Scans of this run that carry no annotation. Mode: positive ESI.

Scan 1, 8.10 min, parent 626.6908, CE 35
Mz = [89.0593, 122.9240, 206.8850, 290.8460, 374.8071, 430.7888]
h = [26, 1000, 780, 802, 24, 16]

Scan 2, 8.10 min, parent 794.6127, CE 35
Mz = [91.9203, 102.9987, 122.9238, 192.2218, 206.8849, 290.2341, 290.8459, 327.2523, 369.9701, 374.8079, 458.7687]
h = [12, 13, 724, 19, 674, 20, 1000, 18, 19, 128, 233]

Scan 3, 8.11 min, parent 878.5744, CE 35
Mz = [115.8973, 122.9238, 152.0097, 205.0879, 206.8849, 212.9867, 290.8460, 374.8079, 407.4315, 441.1433, 458.7691, 507.8138, 542.7291, 586.0797]
h = [13, 552, 16, 18, 723, 21, 1000, 96, 26, 23, 342, 27, 71, 25]

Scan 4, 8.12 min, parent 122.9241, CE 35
Mz = [50.9655, 69.9619, 94.9292, 122.9239]
h = [379, 453, 1000, 625]

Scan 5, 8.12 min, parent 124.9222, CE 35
Mz = [53.2555, 58.5057, 64.5293, 81.7273, 107.0599]
h = [881, 833, 936, 916, 1000]

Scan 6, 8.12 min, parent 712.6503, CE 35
Mz = [122.9248, 124.9229, 164.9464, 206.8866, 208.8847, 290.8484, 292.8467, 374.8105, 388.7454, 435.1519, 458.7720, 460.7690, 476.9267, 547.1314]
h = [1000, 313, 32, 661, 328, 892, 578, 76, 31, 31, 43, 67, 31, 33]

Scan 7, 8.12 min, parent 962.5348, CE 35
Mz = [105.9846, 120.1582, 122.9238, 164.1718, 197.0024, 206.8849, 262.7822, 268.9887, 290.8461, 374.8083, 446.1677, 458.7690, 542.7301, 545.5564]
h = [17, 20, 589, 27, 25, 864, 29, 28, 1000, 159, 30, 571, 189, 32]

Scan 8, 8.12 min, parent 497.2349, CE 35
Mz = [114.1417, 127.9295, 128.9153, 154.9449, 271.0543, 452.7079, 497.2349]
h = [49, 48, 51, 48, 51, 52, 1000]

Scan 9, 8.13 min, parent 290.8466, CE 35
Mz = [122.9240, 173.4588, 206.8851]
h = [1000, 13, 30]

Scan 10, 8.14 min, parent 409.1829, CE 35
Mz = [68.0743, 138.9015, 152.9011, 241.9973, 325.1587, 356.2407, 409.1830]
h = [49, 48, 52, 94, 44, 45, 1000]

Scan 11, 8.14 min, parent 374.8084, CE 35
Mz = [64.3804, 70.6515, 75.5828, 76.4915, 102.3638, 118.7417, 122.9240, 173.4558, 173.4646, 206.8851, 311.6030]
h = [34, 30, 31, 26, 32, 32, 1000, 45, 85, 319, 31]

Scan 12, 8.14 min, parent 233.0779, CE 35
Mz = [63.1865, 65.8065, 82.1393, 84.4660, 121.3335, 124.6926, 147.3341, 147.3432, 147.3519, 147.3619, 147.3703, 147.3796, 173.4598, 183.8390]
h = [503, 451, 456, 435, 575, 473, 457, 780, 821, 928, 748, 502, 1000, 461]

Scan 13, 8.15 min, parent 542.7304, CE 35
Mz = [122.9240, 206.8850, 290.8460]
h = [1000, 787, 451]

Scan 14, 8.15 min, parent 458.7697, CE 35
Mz = [74.0642, 122.9239, 166.0868, 206.8850, 290.8464, 328.4092, 430.8267]
h = [10, 1000, 12, 534, 69, 10, 11]

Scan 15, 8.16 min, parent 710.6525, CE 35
Mz = [122.9248, 138.8152, 206.8866, 290.8483, 374.8110, 379.3545, 458.7733, 469.7291, 523.0406, 642.2533, 691.6295]
h = [860, 18, 728, 1000, 58, 21, 75, 17, 21, 21, 18]

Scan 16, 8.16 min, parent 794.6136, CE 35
Mz = [114.8780, 122.9238, 158.8148, 163.8041, 206.8849, 206.9111, 222.9550, 225.2596, 249.8473, 290.8460, 374.8085, 393.3740, 458.7693, 608.9341]
h = [15, 683, 23, 20, 679, 20, 22, 27, 23, 1000, 104, 29, 225, 28]

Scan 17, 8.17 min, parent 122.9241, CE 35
Mz = [50.5630, 63.2559, 66.1436, 116.5901, 120.7149, 122.9238]
h = [882, 797, 861, 886, 892, 1000]

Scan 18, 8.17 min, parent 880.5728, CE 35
Mz = [122.9239, 124.9220, 206.8851, 208.8832, 290.8462, 292.8446, 374.8078, 392.7128, 404.1682, 458.7685, 460.7687, 776.8739, 850.6951, 868.2906]
h = [668, 137, 796, 231, 1000, 450, 132, 67, 63, 233, 196, 65, 72, 71]

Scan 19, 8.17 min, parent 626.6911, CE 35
Mz = [89.0592, 122.9238, 133.0855, 206.8849, 219.2520, 290.8460, 293.3673, 374.8066, 443.9659, 501.5166]
h = [49, 1000, 42, 713, 25, 681, 22, 35, 25, 21]

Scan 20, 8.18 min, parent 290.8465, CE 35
Mz = [122.9240, 206.8851]
h = [1000, 24]

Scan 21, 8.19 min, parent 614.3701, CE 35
Mz = [133.0846, 197.1082, 221.8310, 410.9753, 411.7559, 441.0936, 444.2437, 538.3826, 543.5836, 614.3697]
h = [187, 198, 196, 266, 175, 193, 179, 194, 193, 1000]

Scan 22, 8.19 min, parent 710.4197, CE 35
Mz = [89.0599, 122.9248, 196.1132, 206.8865, 290.8483, 484.0387, 710.4246]
h = [67, 853, 54, 743, 1000, 56, 464]

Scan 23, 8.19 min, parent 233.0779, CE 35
Mz = [56.9877, 71.4806, 81.9267, 116.5681, 138.3392, 155.6168, 160.6024, 173.4603]
h = [296, 285, 259, 265, 279, 311, 279, 1000]

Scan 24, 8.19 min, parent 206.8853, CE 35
Mz = [63.0175, 107.0666, 122.9239, 184.1160, 194.0619]
h = [45, 49, 1000, 48, 48]

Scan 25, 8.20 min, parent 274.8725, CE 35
Mz = [115.0361, 122.9240, 139.1153]
h = [44, 1000, 42]

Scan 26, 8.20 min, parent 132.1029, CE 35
Mz = [77.0959, 86.0960, 107.0936, 132.1015]
h = [12, 1000, 15, 27]

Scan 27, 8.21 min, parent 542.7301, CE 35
Mz = [115.8480, 122.9239, 151.9935, 206.8851, 208.9639, 290.8462, 396.0588, 408.4514, 516.8640]
h = [42, 1000, 41, 785, 48, 469, 46, 49, 51]

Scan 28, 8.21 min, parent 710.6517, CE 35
Mz = [89.0598, 103.1343, 122.9248, 133.0860, 157.8691, 173.8910, 175.0153, 178.2159, 206.8864, 237.0238, 290.8488, 345.7467, 398.3786, 486.2390]
h = [355, 198, 797, 221, 196, 199, 191, 194, 913, 195, 1000, 214, 188, 207]

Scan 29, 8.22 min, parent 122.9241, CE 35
Mz = [74.1090, 77.0784, 115.9712]
h = [799, 809, 1000]

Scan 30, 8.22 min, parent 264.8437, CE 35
Mz = [57.0588, 112.8951, 125.9419, 131.0409, 147.1638]
h = [114, 1000, 98, 104, 140]

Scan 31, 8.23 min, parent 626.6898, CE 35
Mz = [89.0593, 117.9132, 133.0854, 154.8829, 321.8443, 353.8309, 394.2115, 511.3083, 561.1430, 596.3148, 610.3232]
h = [1000, 336, 491, 339, 383, 427, 368, 477, 499, 458, 393]

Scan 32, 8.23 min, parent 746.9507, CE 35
Mz = [87.0438, 89.0592, 97.0868, 121.1298, 122.9240, 133.0850, 144.9241, 147.9691, 160.9582, 204.7634, 414.5094, 538.6253, 611.8737, 746.9489]
h = [51, 165, 48, 77, 112, 114, 78, 71, 73, 86, 91, 98, 102, 1000]

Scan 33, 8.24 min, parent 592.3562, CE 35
Mz = [89.0593, 103.9253, 109.8595, 133.0854, 158.0271, 467.7557, 592.3535]
h = [1000, 382, 553, 521, 366, 434, 896]

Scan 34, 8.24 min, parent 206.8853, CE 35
Mz = [52.7610, 61.2183, 67.0843, 67.1145, 68.3243, 93.1785, 122.9241, 173.4601]
h = [182, 198, 203, 236, 208, 208, 378, 1000]

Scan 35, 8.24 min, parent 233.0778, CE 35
Mz = [63.0283, 65.7211, 66.5856, 67.0646, 82.2783, 83.5987, 87.5679, 109.9935, 123.2579, 140.2198, 161.6568, 173.4559, 173.4656]
h = [171, 155, 138, 160, 160, 156, 188, 175, 151, 166, 222, 913, 1000]

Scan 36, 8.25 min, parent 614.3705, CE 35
Mz = [83.8926, 85.9403, 133.0851, 146.8908, 153.1063, 165.1265, 222.8241, 250.7739, 254.9175, 286.0734, 614.3695]
h = [281, 311, 344, 357, 280, 321, 397, 330, 325, 345, 1000]

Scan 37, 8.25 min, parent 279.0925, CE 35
Mz = [66.0576, 75.0049, 107.9545, 149.0226, 218.7723, 220.0597]
h = [312, 327, 314, 355, 315, 1000]

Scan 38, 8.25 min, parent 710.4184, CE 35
Mz = [89.0597, 90.8740, 133.0859, 222.0521, 248.1514, 302.7691, 315.0238, 383.9811, 606.6556, 710.4254]
h = [197, 151, 252, 151, 153, 167, 169, 177, 203, 1000]

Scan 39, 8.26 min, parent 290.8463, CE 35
Mz = [57.0694, 65.8992, 139.9965, 142.1655, 143.1380, 158.8288, 169.8417, 283.0787]
h = [850, 880, 842, 786, 872, 794, 892, 1000]

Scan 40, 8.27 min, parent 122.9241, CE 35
Mz = [50.8290, 56.3661, 60.2609, 78.5592, 79.0736, 89.6769, 90.3760, 94.8447, 94.9394, 97.5575, 106.4446]
h = [824, 767, 688, 828, 750, 731, 791, 718, 732, 1000, 769]

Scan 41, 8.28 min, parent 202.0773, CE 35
Mz = [56.9271, 68.0282, 70.0647, 102.0907, 103.9632, 123.9107, 198.2019, 202.0770]
h = [27, 31, 45, 39, 33, 27, 37, 1000]

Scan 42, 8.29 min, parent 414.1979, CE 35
Mz = [70.0648, 79.9113, 94.0588, 102.8522, 126.1401, 198.8348, 238.8896, 271.1538, 273.7940, 323.6849, 396.1877]
h = [1000, 361, 349, 424, 333, 358, 339, 647, 348, 384, 543]

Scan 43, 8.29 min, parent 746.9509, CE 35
Mz = [89.0593, 112.9476, 119.9604, 133.0854, 139.1118, 177.1118, 188.1534, 203.1676, 396.4613, 449.6759, 528.3846, 746.9532]
h = [317, 106, 118, 304, 119, 224, 154, 166, 172, 152, 169, 1000]

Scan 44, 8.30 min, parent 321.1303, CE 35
Mz = [76.6444, 79.4110, 126.2581, 147.3469, 147.3561, 147.3668, 147.3760, 147.3855, 165.5038, 173.4622, 179.6390, 201.6405, 229.9530, 321.1294]
h = [308, 306, 331, 474, 644, 401, 494, 318, 330, 745, 286, 356, 343, 1000]

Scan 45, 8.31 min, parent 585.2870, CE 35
Mz = [84.1138, 86.9635, 89.0593, 93.1177, 94.0935, 298.0087, 311.9528, 354.3765, 384.8239, 464.1679, 585.2862]
h = [131, 164, 128, 152, 125, 151, 138, 157, 129, 162, 1000]

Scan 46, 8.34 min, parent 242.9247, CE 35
Mz = [56.9382, 75.0261, 143.1801, 183.1125, 184.1155, 186.2248, 190.8594, 202.8133]
h = [328, 351, 299, 351, 1000, 329, 327, 374]

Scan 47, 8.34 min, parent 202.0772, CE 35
Mz = [70.0648, 72.0804, 86.0594, 144.1013, 202.0769]
h = [43, 62, 44, 428, 1000]

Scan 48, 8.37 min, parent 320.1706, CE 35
Mz = [95.0968, 210.1707, 233.1277, 236.7477, 243.9563, 259.8111, 261.1219, 268.2812, 320.1707]
h = [346, 331, 332, 270, 282, 309, 700, 292, 1000]

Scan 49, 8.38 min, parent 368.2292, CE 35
Mz = [70.0648, 94.9222, 107.0653, 127.0867, 155.8144, 169.1329, 172.1072, 244.2878, 339.8468, 368.2285]
h = [1000, 322, 307, 355, 350, 574, 567, 282, 339, 536]

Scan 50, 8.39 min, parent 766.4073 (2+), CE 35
Mz = [173.4408, 173.4503, 173.4609, 173.4723, 193.5673, 209.8430, 256.8295, 398.3116, 437.5150, 497.2321, 601.9056, 1300.5984]
h = [83, 137, 1000, 145, 76, 82, 78, 110, 89, 118, 88, 106]

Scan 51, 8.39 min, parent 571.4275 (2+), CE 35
Mz = [133.0853, 167.9637, 170.6183, 172.8760, 173.4583, 177.1107, 183.5677, 220.8417, 356.1906, 399.1920, 440.0158, 446.3813, 576.7021, 805.8246]
h = [858, 252, 245, 275, 1000, 413, 299, 300, 327, 335, 309, 302, 387, 341]

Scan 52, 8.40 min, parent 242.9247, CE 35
Mz = [58.9450, 76.0331, 198.9963, 221.1012]
h = [1000, 908, 881, 884]

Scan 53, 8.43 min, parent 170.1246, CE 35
Mz = [58.0648, 60.0331, 63.9498, 90.0460, 110.0706, 118.0406, 125.1146, 150.8534]
h = [768, 348, 351, 465, 971, 1000, 400, 347]

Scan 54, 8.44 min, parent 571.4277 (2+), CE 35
Mz = [133.0851, 138.3662, 146.2231, 173.4567, 173.4658, 180.3602, 207.2686, 221.1366, 243.8134, 354.3792, 392.0323, 450.6302, 550.8394, 797.9547]
h = [571, 240, 246, 1000, 650, 243, 294, 308, 333, 297, 310, 315, 294, 337]

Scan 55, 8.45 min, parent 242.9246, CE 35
Mz = [61.0462, 65.0722, 70.0765, 76.9435, 115.1002]
h = [979, 966, 1000, 911, 931]

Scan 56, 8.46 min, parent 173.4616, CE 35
Mz = [53.2296, 57.2281, 63.9458, 70.5288, 83.2305, 84.4231, 91.4841, 112.3595, 118.9225, 173.4596]
h = [113, 111, 124, 125, 126, 119, 109, 115, 122, 1000]

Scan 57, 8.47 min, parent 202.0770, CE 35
Mz = [89.0760, 102.0907, 142.1703, 175.1947, 179.0205, 195.0926, 202.0770]
h = [28, 36, 27, 27, 29, 26, 1000]

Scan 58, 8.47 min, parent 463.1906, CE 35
Mz = [68.0460, 187.0277, 238.2980, 331.2121, 351.9495, 463.1904]
h = [77, 97, 107, 107, 101, 1000]

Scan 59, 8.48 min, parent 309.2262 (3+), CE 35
Mz = [147.3388, 147.3579, 147.3667, 147.3757, 147.3855, 160.1327, 173.4582, 173.4658, 201.5258, 306.1584, 325.7386, 377.7813, 507.0833, 696.2227]
h = [406, 962, 728, 530, 419, 463, 1000, 525, 473, 492, 430, 500, 515, 495]

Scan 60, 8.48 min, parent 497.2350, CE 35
Mz = [140.1762, 160.1676, 182.9987, 213.8804, 254.1130, 295.9749, 406.8958, 474.0371, 497.2346]
h = [481, 462, 478, 512, 781, 563, 452, 594, 1000]

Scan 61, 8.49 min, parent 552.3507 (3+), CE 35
Mz = [147.3374, 147.3464, 147.3542, 147.3633, 147.3724, 147.3812, 173.4582, 173.4654, 257.0383, 842.8229, 1045.6001, 1105.8187, 1300.1403, 1629.7350]
h = [589, 584, 839, 763, 632, 542, 1000, 554, 632, 544, 570, 572, 619, 594]

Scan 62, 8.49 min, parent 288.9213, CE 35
Mz = [57.0696, 90.9762, 140.0952, 147.0825, 171.1377, 232.2697]
h = [1000, 957, 403, 361, 623, 365]

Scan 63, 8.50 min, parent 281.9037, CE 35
Mz = [57.0694, 90.9763, 145.0334, 190.9074, 239.2867]
h = [526, 1000, 508, 528, 569]

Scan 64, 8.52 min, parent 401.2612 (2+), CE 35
Mz = [89.0592, 133.0852, 160.2254, 161.7827, 169.0710, 173.4550, 173.4639, 196.1570, 216.4649, 237.7859, 242.3193, 538.9725, 612.7679, 781.7430]
h = [377, 445, 276, 275, 274, 556, 1000, 276, 306, 268, 273, 287, 322, 353]

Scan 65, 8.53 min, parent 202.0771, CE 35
Mz = [102.9711, 116.9501, 130.9656, 131.9402, 182.9868, 202.0771]
h = [75, 35, 52, 35, 34, 1000]

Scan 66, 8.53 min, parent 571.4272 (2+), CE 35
Mz = [133.0854, 138.9908, 148.5220, 173.4554, 173.4648, 236.2886, 421.4787, 541.5616, 613.3067, 627.2952, 686.7339, 709.8118, 756.6983, 964.9553]
h = [475, 225, 201, 539, 1000, 205, 265, 243, 255, 228, 246, 263, 264, 245]

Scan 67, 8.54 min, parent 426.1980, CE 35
Mz = [70.0648, 72.0990, 108.0780, 183.0759, 190.9471, 253.7610, 254.1127, 334.0420, 380.8825]
h = [1000, 249, 250, 640, 293, 305, 619, 264, 261]

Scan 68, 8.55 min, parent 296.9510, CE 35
Mz = [80.0681, 80.9477, 85.0036, 117.0485, 117.9201, 118.0785, 128.9426, 140.1590, 187.1445, 198.9537, 228.9642]
h = [819, 812, 793, 777, 781, 831, 844, 941, 813, 834, 1000]

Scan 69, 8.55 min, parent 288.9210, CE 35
Mz = [57.0696, 85.0288, 90.9762, 171.1376, 271.3295, 277.8783]
h = [641, 307, 1000, 442, 283, 316]

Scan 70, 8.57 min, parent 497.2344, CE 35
Mz = [70.0647, 148.1811, 157.8810, 187.8346, 254.1123, 256.0799, 283.8183, 396.7115, 497.2345]
h = [486, 175, 153, 178, 363, 150, 163, 173, 1000]

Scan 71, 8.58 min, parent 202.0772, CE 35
Mz = [70.0122, 84.0803, 86.0958, 102.0908, 129.1016, 202.0769]
h = [31, 43, 39, 46, 63, 1000]

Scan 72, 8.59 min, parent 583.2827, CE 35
Mz = [190.8987, 268.8377, 282.1599, 296.1232, 314.2449, 338.7058, 354.9047, 367.1613, 396.6667, 424.1821, 495.2188, 538.5365, 545.6035, 566.2549]
h = [128, 127, 118, 648, 119, 122, 130, 719, 124, 1000, 686, 123, 125, 174]

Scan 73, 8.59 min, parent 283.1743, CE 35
Mz = [59.9545, 70.0649, 80.9476, 84.0803, 98.0596, 129.1016, 248.1783, 267.1801]
h = [435, 771, 522, 650, 954, 1000, 499, 734]

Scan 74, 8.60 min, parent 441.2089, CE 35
Mz = [70.0647, 196.0424, 204.7929, 324.9371]
h = [1000, 225, 338, 275]

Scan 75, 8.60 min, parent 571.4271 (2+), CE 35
Mz = [133.0851, 173.4519, 173.4618, 174.2180, 177.1110, 201.1788, 205.3258, 357.7601, 367.0885, 370.7851, 441.3265, 488.2789, 493.0027, 524.7921]
h = [235, 178, 1000, 146, 129, 132, 131, 166, 136, 122, 145, 138, 147, 151]

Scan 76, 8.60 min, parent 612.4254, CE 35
Mz = [81.9312, 89.0592, 133.0853, 142.1235, 275.1455, 294.1671]
h = [483, 1000, 960, 528, 598, 503]

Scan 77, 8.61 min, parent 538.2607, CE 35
Mz = [73.0281, 89.0593, 112.8767, 133.0854, 186.0037, 285.1547, 296.1234, 367.1603, 424.1829, 464.7454]
h = [323, 920, 365, 555, 341, 592, 1000, 903, 768, 367]

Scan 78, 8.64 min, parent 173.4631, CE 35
Mz = [50.0931, 51.3657, 59.3147, 59.7417, 73.4376, 84.0933, 93.5053, 103.2929, 141.6501]
h = [885, 908, 1000, 888, 814, 807, 748, 954, 862]

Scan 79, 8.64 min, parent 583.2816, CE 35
Mz = [277.9523, 291.0243, 296.1234, 367.1607, 495.2205, 573.3900]
h = [329, 338, 1000, 711, 907, 396]

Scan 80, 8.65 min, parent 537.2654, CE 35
Mz = [71.8953, 174.8114, 242.1492, 282.2779, 339.2014]
h = [453, 464, 535, 1000, 521]

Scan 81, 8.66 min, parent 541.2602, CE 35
Mz = [123.1265, 128.9838, 133.0857, 185.1728, 199.0707, 242.1494, 270.1081, 314.0215, 541.2615]
h = [351, 311, 459, 422, 410, 395, 555, 385, 1000]

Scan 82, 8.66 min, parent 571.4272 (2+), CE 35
Mz = [133.0853, 147.3477, 147.3571, 147.3675, 147.3770, 173.4607, 177.1119, 212.7423, 268.2916, 452.5774, 660.2990, 723.8282, 988.0118, 1118.4161]
h = [991, 635, 786, 496, 429, 1000, 533, 515, 426, 529, 485, 509, 542, 490]

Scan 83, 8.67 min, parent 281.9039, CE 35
Mz = [75.3624, 90.9760, 103.4219, 116.5205, 133.5942, 147.3345, 147.3453, 147.3541, 147.3645, 147.3743, 173.4585, 244.5420]
h = [566, 976, 524, 591, 535, 529, 680, 1000, 969, 818, 972, 603]

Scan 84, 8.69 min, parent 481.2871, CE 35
Mz = [77.0051, 326.7635, 340.3001, 398.0560, 481.2890]
h = [232, 244, 261, 266, 1000]

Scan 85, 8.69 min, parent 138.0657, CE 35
Mz = [56.0127, 58.9063, 95.0600, 106.8563, 138.0658]
h = [193, 181, 1000, 163, 351]

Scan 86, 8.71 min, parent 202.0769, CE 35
Mz = [91.8859, 144.0782, 185.9807, 202.0769]
h = [30, 31, 32, 1000]

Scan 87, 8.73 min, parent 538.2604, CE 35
Mz = [89.0592, 98.0594, 122.0371, 126.0544, 146.8672, 161.9341, 228.1333, 239.1017, 243.1445, 257.9955, 296.1227, 315.0388, 323.2563, 393.1772]
h = [1000, 556, 450, 412, 452, 464, 865, 947, 439, 408, 811, 389, 394, 616]

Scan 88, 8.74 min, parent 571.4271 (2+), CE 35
Mz = [147.3371, 147.3457, 147.3552, 147.3650, 147.3741, 173.2829, 173.4575, 173.4645, 226.5622, 226.9144, 268.9912, 354.4362, 383.6828, 1036.9460]
h = [536, 644, 1000, 755, 519, 509, 714, 792, 521, 541, 606, 544, 551, 593]

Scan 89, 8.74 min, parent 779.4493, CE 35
Mz = [114.9331, 123.0816, 156.0902, 199.2149, 288.7870, 413.3062, 528.3451, 779.4495]
h = [33, 32, 48, 49, 49, 55, 48, 1000]

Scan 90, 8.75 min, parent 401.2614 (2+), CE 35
Mz = [133.0852, 147.3421, 147.3521, 147.3601, 147.3708, 173.4631, 183.4496, 209.5763, 312.7031, 325.1165, 366.5410, 376.2596, 381.3857, 430.0698]
h = [662, 728, 879, 912, 793, 1000, 615, 609, 670, 697, 625, 719, 658, 655]

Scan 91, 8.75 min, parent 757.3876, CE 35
Mz = [102.1234, 111.8893, 164.9560, 203.7652, 240.1342, 247.1103, 249.0609, 322.7701, 358.2670, 401.1846, 402.7941, 645.6646, 757.3954]
h = [109, 121, 165, 191, 195, 567, 170, 173, 201, 1000, 178, 228, 248]

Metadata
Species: Homo sapiens
MS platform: Obitrap ID-X Tribrid
Sample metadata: material: tibial bone; time: 2-10 days (fresh, pre-placement); decomposition stage: Fresh; method: HILIC, positive ESI, metabolomics; clinical group: deceased body donor
Project: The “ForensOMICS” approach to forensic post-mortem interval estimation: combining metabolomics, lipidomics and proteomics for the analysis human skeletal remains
